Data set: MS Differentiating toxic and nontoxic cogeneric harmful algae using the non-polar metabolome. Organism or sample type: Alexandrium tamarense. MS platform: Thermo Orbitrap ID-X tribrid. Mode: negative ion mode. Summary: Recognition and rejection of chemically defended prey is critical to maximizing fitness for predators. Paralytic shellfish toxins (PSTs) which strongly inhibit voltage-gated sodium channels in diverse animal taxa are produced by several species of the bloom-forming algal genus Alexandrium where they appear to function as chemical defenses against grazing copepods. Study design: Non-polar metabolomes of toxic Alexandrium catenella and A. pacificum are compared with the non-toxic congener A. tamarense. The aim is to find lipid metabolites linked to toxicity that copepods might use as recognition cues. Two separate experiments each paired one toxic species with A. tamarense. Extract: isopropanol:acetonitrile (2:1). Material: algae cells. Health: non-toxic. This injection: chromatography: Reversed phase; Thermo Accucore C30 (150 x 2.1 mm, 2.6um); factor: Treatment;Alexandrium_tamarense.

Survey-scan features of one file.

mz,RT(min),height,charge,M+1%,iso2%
636.476,4.16,1.7e5,1,32,32
759.518,4.17,3.1e5,1,46,-
812.509,4.17,2.8e5,1,49,33
958.512,4.17,1.0e5,1,84,-
645.450,4.17,9.7e4,-,-,-
714.493,4.18,4.1e5,1,45,-
858.610,4.18,3.0e5,1,53,-
760.483,4.18,2.7e5,1,39,-
762.508,4.18,1.9e5,-,-,-
194.989,4.18,8.1e4,-,-,-
765.483,4.19,2.8e5,-,-,-
220.984,4.20,7.7e4,-,-,-
870.610,4.21,2.9e5,1,51,20
583.414,4.21,1.5e5,-,-,-
870.593,4.21,1.1e5,1,62,-
244.986,4.21,1.0e5,-,-,-
763.511,4.21,9.5e4,-,-,-
226.995,4.21,8.5e4,-,-,-
326.988,4.21,8.4e4,-,-,-
856.511,4.21,8.2e4,1,41,-
218.989,4.21,8.1e4,-,-,-
537.426,4.21,8.0e4,-,-,-
792.561,4.22,2.2e5,1,55,-
946.549,4.22,1.2e5,1,89,-
924.552,4.22,8.7e4,1,71,-
1566.966,4.22,8.4e4,-,-,-
1000.635,4.22,8.0e4,1,68,-
838.569,4.23,4.5e5,1,54,11
688.477,4.23,3.0e5,1,43,-
800.545,4.23,2.9e5,1,43,27
764.568,4.23,2.2e5,1,43,-
838.550,4.23,1.3e5,1,71,-
906.556,4.23,1.1e5,1,50,-
861.559,4.23,1.0e5,1,45,-
368.999,4.23,9.9e4,-,-,-
961.611,4.23,9.8e4,1,48,-
273.017,4.23,9.0e4,-,-,-
724.573,4.24,4.5e5,1,41,12
734.467,4.24,1.4e5,1,40,-
813.490,4.24,1.4e5,1,39,-
